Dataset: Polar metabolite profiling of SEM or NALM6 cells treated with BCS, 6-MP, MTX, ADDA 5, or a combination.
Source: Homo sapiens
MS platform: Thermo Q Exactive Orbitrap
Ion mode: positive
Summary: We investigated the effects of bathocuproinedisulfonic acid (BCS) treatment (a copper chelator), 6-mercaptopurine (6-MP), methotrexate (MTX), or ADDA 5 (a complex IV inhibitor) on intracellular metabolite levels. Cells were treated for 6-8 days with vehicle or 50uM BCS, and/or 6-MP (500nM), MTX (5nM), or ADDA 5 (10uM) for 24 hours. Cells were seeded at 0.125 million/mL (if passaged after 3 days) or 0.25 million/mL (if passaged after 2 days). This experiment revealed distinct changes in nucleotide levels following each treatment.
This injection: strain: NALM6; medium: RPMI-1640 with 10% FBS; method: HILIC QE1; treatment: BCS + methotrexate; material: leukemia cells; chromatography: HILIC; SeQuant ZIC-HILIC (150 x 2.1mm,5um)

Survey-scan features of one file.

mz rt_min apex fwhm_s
350.080 4.93 1.5e5 21
352.320 4.93 1.3e5 30
322.093 4.93 1.3e5 6
245.065 4.95 5.7e5 19
164.092 4.95 1.6e5 16
200.103 4.95 1.5e5 35
338.157 4.95 1.3e5 26
381.171 4.95 1.2e5 45
150.074 4.95 9.5e4 18
213.087 4.98 9.3e5 29
227.102 4.98 3.4e5 18
331.113 4.98 3.1e5 69
244.093 4.98 2.6e5 24
190.071 4.98 2.3e5 24
270.315 4.98 1.7e5 42
746.567 4.98 1.5e5 43
228.097 4.98 1.5e5 22
327.118 4.98 1.4e5 97
437.079 4.98 1.2e5 21
251.185 4.98 1.2e5 42
272.074 4.98 1.2e5 38
733.555 4.98 1.1e5 16
484.253 4.98 9.5e4 13
304.102 4.98 9.1e4 6
105.074 4.98 9.0e4 10
345.129 4.98 8.7e4 10
280.100 4.98 8.1e4 10
135.101 4.98 8.0e4 21
298.103 4.98 6.5e4 11
140.034 5.01 2.8e5 38
217.082 5.01 2.8e5 32
299.123 5.01 2.5e5 24
166.053 5.01 2.0e5 18
253.079 5.01 1.7e5 22
235.092 5.01 1.4e5 19
233.065 5.01 1.3e5 51
238.089 5.01 1.2e5 46
214.180 5.01 1.1e5 29
663.452 5.01 1.0e5 58
229.199 5.01 1.0e5 48
194.045 5.01 9.1e4 14
237.163 5.01 9.1e4 61
254.084 5.01 7.5e4 11
234.077 5.03 9.7e4 64
172.067 5.06 2.7e5 22
237.086 5.06 1.4e5 11
137.045 5.06 1.2e5 10
117.066 5.06 1.1e5 11
220.081 5.09 5.4e5 69
109.063 5.09 4.7e5 19
104.053 5.09 2.9e5 18
158.068 5.09 2.8e5 21
130.061 5.09 2.1e5 43
175.071 5.09 1.8e5 18
128.064 5.09 1.8e5 14
98.047 5.09 1.5e5 14
85.076 5.09 1.4e5 16
147.091 5.09 1.4e5 64
140.044 5.09 1.1e5 14
216.134 5.11 7.0e5 21
86.060 5.11 3.7e5 37
155.068 5.11 3.0e5 18
286.103 5.11 2.0e5 38
146.060 5.11 1.5e5 26
312.126 5.11 8.4e4 50
159.091 5.11 8.3e4 14
221.092 5.11 7.4e4 8
124.092 5.14 8.9e5 10
124.094 5.14 6.5e5 13
173.055 5.14 5.0e5 29
131.081 5.14 2.4e5 38
76.039 5.14 1.6e5 45
198.104 5.14 1.4e5 18
172.133 5.14 6.8e4 8
202.108 5.17 5.9e5 8
124.050 5.17 5.5e5 16
136.039 5.17 4.2e5 102
120.056 5.17 1.6e5 38
136.050 5.17 1.5e5 11
216.097 5.17 1.3e5 10
220.119 5.17 1.3e5 11
215.055 5.17 9.9e4 29
191.081 5.17 8.7e4 8
336.023 5.19 8.6e5 5
184.006 5.19 8.0e5 5
612.999 5.19 4.1e5 13
124.096 5.19 4.0e5 14
197.001 5.19 2.2e5 10
199.983 5.19 2.0e5 10
124.039 5.19 1.8e5 22
199.079 5.19 1.5e5 22
378.169 5.19 1.2e5 51
153.042 5.19 9.9e4 11
213.098 5.19 9.8e4 32
314.134 5.19 9.4e4 37
204.106 5.22 9.0e5 43
172.108 5.22 1.2e5 21
113.034 5.25 7.6e4 14
242.083 5.27 1.6e5 18
102.091 5.27 1.3e5 126
320.060 5.27 1.2e5 11
364.124 5.27 7.2e4 14
420.318 5.27 6.7e4 8
180.065 5.30 8.6e5 22
836.915 5.30 4.8e5 38
319.065 5.30 4.7e5 32
237.196 5.30 4.2e5 61
163.097 5.30 3.7e5 11
722.509 5.30 2.5e5 67
548.228 5.30 1.5e5 46
852.888 5.30 1.4e5 37
239.148 5.30 1.4e5 63
152.070 5.30 1.3e5 21
356.167 5.30 1.1e5 59
680.479 5.30 9.7e4 30
332.331 5.30 9.3e4 27
239.139 5.30 8.0e4 13
203.092 5.30 7.8e4 8
421.334 5.30 7.8e4 8
201.050 5.30 7.3e4 11
314.196 5.30 6.7e4 13
160.060 5.33 2.6e5 26
154.097 5.33 2.0e5 46
113.023 5.33 1.7e5 29
412.389 5.33 1.3e5 69
216.078 5.33 1.3e5 11
103.086 5.33 1.2e5 16
117.066 5.33 9.5e4 43
784.582 5.33 8.1e4 18
199.144 5.33 8.0e4 10
368.425 5.33 5.7e4 35
452.246 5.35 7.6e4 51
227.183 5.35 6.6e4 11
140.002 5.35 6.0e4 11
119.081 5.38 2.9e5 34
461.358 5.38 2.5e5 66
410.374 5.38 1.6e5 71
87.092 5.38 1.3e5 10
203.139 5.38 1.3e5 19
231.108 5.38 1.2e5 16
305.141 5.38 1.2e5 26
158.117 5.38 1.1e5 42
375.103 5.38 1.1e5 26
97.076 5.38 1.0e5 40
195.037 5.38 1.0e5 30
104.107 5.38 9.8e4 30
204.100 5.38 6.3e4 13
837.917 5.41 1.7e5 40
292.113 5.41 1.2e5 26
274.103 5.41 1.0e5 40
769.555 5.41 8.5e4 13
135.101 5.41 7.4e4 34
440.943 5.43 2.9e5 69
341.047 5.43 1.5e5 34
525.280 5.43 1.1e5 47
124.111 5.43 9.0e4 22
445.382 5.43 8.7e4 18
433.331 5.43 8.1e4 50
214.082 5.43 7.9e4 14
113.034 5.43 7.5e4 18
744.589 5.43 6.0e4 18
380.091 5.46 7.9e5 27
386.162 5.46 2.7e5 64
85.076 5.46 2.1e5 21
72.044 5.46 2.0e5 40
354.227 5.46 1.2e5 67
436.222 5.46 1.1e5 58
138.076 5.46 1.1e5 26
521.196 5.46 1.0e5 66
97.039 5.46 9.6e4 43
87.055 5.46 9.5e4 34
333.129 5.46 8.9e4 45
286.248 5.46 6.4e4 18
225.087 5.49 5.4e5 22
176.091 5.49 5.4e5 24
143.081 5.49 4.7e5 59
438.124 5.49 1.5e5 32
503.230 5.49 1.3e5 61
304.113 5.49 9.9e4 32
202.180 5.49 9.5e4 45
345.129 5.49 8.2e4 18
238.199 5.49 7.7e4 30
336.064 5.49 7.1e4 10
144.138 5.49 6.4e4 13
84.064 5.51 1.0e5 43
180.096 5.51 8.6e4 14
362.108 5.51 6.2e4 22
205.191 5.54 1.2e5 45
196.006 5.54 9.8e4 48
189.087 5.57 2.8e5 26
198.185 5.57 5.5e4 11
124.049 5.59 4.1e5 14
287.123 5.59 1.1e5 32
290.240 5.59 9.8e4 50
239.139 5.59 9.0e4 19
680.479 5.59 8.6e4 31
209.055 5.59 8.1e4 22
128.107 5.59 6.7e4 38
215.139 5.59 6.4e4 14
226.071 5.59 6.0e4 27
98.047 5.62 9.1e4 35
386.072 5.62 8.1e4 35
266.087 5.62 7.0e4 18
260.185 5.62 6.5e4 32
385.087 5.62 6.5e4 14
213.098 5.62 5.9e4 16
295.053 5.65 2.9e5 47
410.101 5.65 1.4e5 35
129.102 5.65 1.1e5 21
152.082 5.65 8.9e4 27
177.087 5.65 8.7e4 27
172.141 5.65 8.6e4 48
228.097 5.65 8.2e4 19
393.290 5.65 8.1e4 29
140.070 5.65 7.7e4 14
381.171 5.65 7.5e4 14
215.055 5.65 7.0e4 18
305.098 5.65 6.4e4 19
131.162 5.65 6.3e4 10
349.124 5.65 6.2e4 18
233.076 5.67 6.7e5 31
160.133 5.67 4.1e5 24
192.050 5.67 3.0e5 24
276.107 5.67 2.0e5 21
146.980 5.67 1.4e5 22
410.073 5.67 1.3e5 21
157.133 5.67 8.3e4 11
260.124 5.67 8.3e4 19
211.180 5.67 7.5e4 19
462.361 5.67 6.7e4 24
389.118 5.67 5.4e4 22
150.066 5.67 5.4e4 19
218.066 5.70 1.4e5 22
200.184 5.70 1.2e5 42
134.117 5.70 1.0e5 18
210.061 5.70 9.4e4 19
161.071 5.70 5.7e4 11
174.039 5.73 2.8e5 19
246.108 5.73 1.1e5 16
223.100 5.73 1.1e5 51
194.117 5.73 9.5e4 50
288.090 5.73 8.4e4 42
282.132 5.73 8.2e4 34
537.191 5.73 7.9e4 24
143.045 5.73 5.9e4 19
359.371 5.73 5.6e4 24
146.044 5.75 2.4e5 16
428.384 5.75 1.2e5 67
718.573 5.75 9.3e4 22
170.045 5.75 7.4e4 31
213.123 5.75 5.8e4 10
254.120 5.75 5.7e4 10
124.099 5.78 9.5e5 10
170.092 5.78 8.6e4 35
339.129 5.78 7.4e4 29
387.165 5.78 6.7e4 14
150.076 5.78 6.6e4 11
252.048 5.78 6.0e4 16
522.251 5.81 9.8e4 61
72.081 5.83 4.2e5 19
182.045 5.83 1.9e5 29
804.942 5.83 1.2e5 43
199.039 5.83 6.3e4 23
329.097 5.83 5.9e4 21
221.055 5.83 4.8e4 13
300.069 5.86 5.4e5 16
77.091 5.86 5.2e5 19
124.050 5.86 5.2e5 14
185.165 5.86 1.2e5 24
123.096 5.86 8.6e4 18
316.042 5.86 8.5e4 11
445.177 5.86 8.3e4 18
256.056 5.86 7.7e4 8
471.269 5.86 5.5e4 8
241.154 5.89 6.9e5 21
181.028 5.89 4.4e5 47
240.109 5.89 3.7e5 31
174.127 5.89 1.3e5 163
485.219 5.89 8.6e4 13
157.133 5.89 7.1e4 10
89.071 5.89 5.7e4 11
222.055 5.91 9.8e4 39
305.141 5.91 7.1e4 14
336.140 5.94 1.7e5 18
200.996 5.94 1.1e5 31
199.144 5.94 8.1e4 26
462.361 5.94 7.5e4 10
167.154 5.94 6.8e4 16
421.334 5.94 6.2e4 10
166.072 5.97 4.5e5 21
199.001 5.97 2.6e5 21
134.081 5.97 1.2e5 14
140.002 5.97 9.6e4 29
239.102 5.97 7.5e4 10
371.171 5.97 5.0e4 13
124.099 5.99 7.6e5 11
397.145 5.99 2.3e5 18
445.382 5.99 6.8e4 18
72.068 6.02 9.2e5 6
124.078 6.02 3.9e5 22
228.086 6.02 2.4e5 13
195.135 6.02 1.7e5 32
176.139 6.02 1.5e5 14
84.055 6.02 1.4e5 39
154.080 6.02 1.1e5 40
180.096 6.02 1.1e5 14
124.732 6.02 1.0e5 14
320.078 6.02 8.3e4 14
197.001 6.05 5.9e5 18
202.108 6.05 3.8e5 13
393.150 6.05 3.0e5 14
242.124 6.05 2.8e5 27
168.011 6.05 2.8e5 19
165.051 6.05 1.9e5 32
184.006 6.05 1.4e5 18
158.092 6.05 1.2e5 16
183.061 6.05 7.1e4 8
139.988 6.05 6.9e4 23
124.099 6.08 4.9e5 13
364.124 6.08 2.0e5 10
116.066 6.08 1.4e5 14
358.124 6.10 7.3e5 14
271.092 6.10 6.5e5 13
124.063 6.10 4.4e5 13
120.060 6.10 3.8e5 14
298.053 6.10 3.5e5 10
116.066 6.10 3.1e5 14
261.144 6.10 2.7e5 8
121.076 6.10 1.5e5 29
350.059 6.10 1.2e5 10
172.024 6.10 1.2e5 13
184.072 6.10 1.0e5 11
205.118 6.10 1.0e5 45
454.054 6.13 9.6e5 13
387.103 6.13 7.1e5 16
213.087 6.13 6.9e5 29
377.119 6.13 6.0e5 14
245.076 6.13 6.0e5 16
289.103 6.13 5.4e5 16
211.071 6.13 5.3e5 19
258.060 6.13 5.3e5 19
306.081 6.13 5.2e5 18
361.124 6.13 5.0e5 14
347.108 6.13 4.9e5 14
452.075 6.13 4.9e5 13
359.108 6.13 4.7e5 32
277.103 6.13 4.4e5 14
344.108 6.13 4.3e5 14
386.119 6.13 4.2e5 13
199.071 6.13 3.8e5 14
328.077 6.13 3.7e5 14
403.080 6.13 3.7e5 14
228.050 6.13 3.6e5 16
380.091 6.13 3.4e5 14
343.113 6.13 3.1e5 14
391.134 6.13 3.0e5 13
242.065 6.13 2.9e5 19
415.097 6.13 2.9e5 19
341.097 6.13 2.9e5 14
419.129 6.13 2.9e5 16
325.064 6.13 2.7e5 14
317.097 6.13 2.6e5 16
109.039 6.13 2.6e5 11
286.103 6.13 2.6e5 14
403.098 6.13 2.5e5 14
375.103 6.13 2.5e5 13
329.097 6.13 2.5e5 21
438.059 6.13 2.4e5 16
241.081 6.13 2.4e5 32
561.073 6.13 2.4e5 10
371.108 6.13 2.3e5 16
424.080 6.13 2.2e5 13
299.085 6.13 2.2e5 21
274.080 6.13 2.2e5 6
476.036 6.13 2.2e5 10
396.085 6.13 2.1e5 16
279.058 6.13 2.1e5 19
225.087 6.13 2.0e5 58
315.118 6.13 2.0e5 29
385.087 6.13 2.0e5 16
242.113 6.13 1.9e5 24
340.113 6.13 1.9e5 18
143.045 6.13 1.7e5 11
301.102 6.13 1.7e5 29
423.049 6.13 1.6e5 10
482.086 6.13 1.6e5 11
313.066 6.13 1.6e5 6
186.039 6.13 1.6e5 11
772.065 6.13 1.5e5 8
357.092 6.13 1.5e5 14
269.113 6.13 1.5e5 16
512.096 6.13 1.4e5 10
255.061 6.13 1.4e5 10
137.034 6.13 1.3e5 13
228.098 6.13 1.3e5 18
315.081 6.13 1.3e5 10
371.054 6.13 1.2e5 10
227.102 6.13 9.7e4 6
245.113 6.13 9.4e4 27
219.097 6.16 8.2e5 19
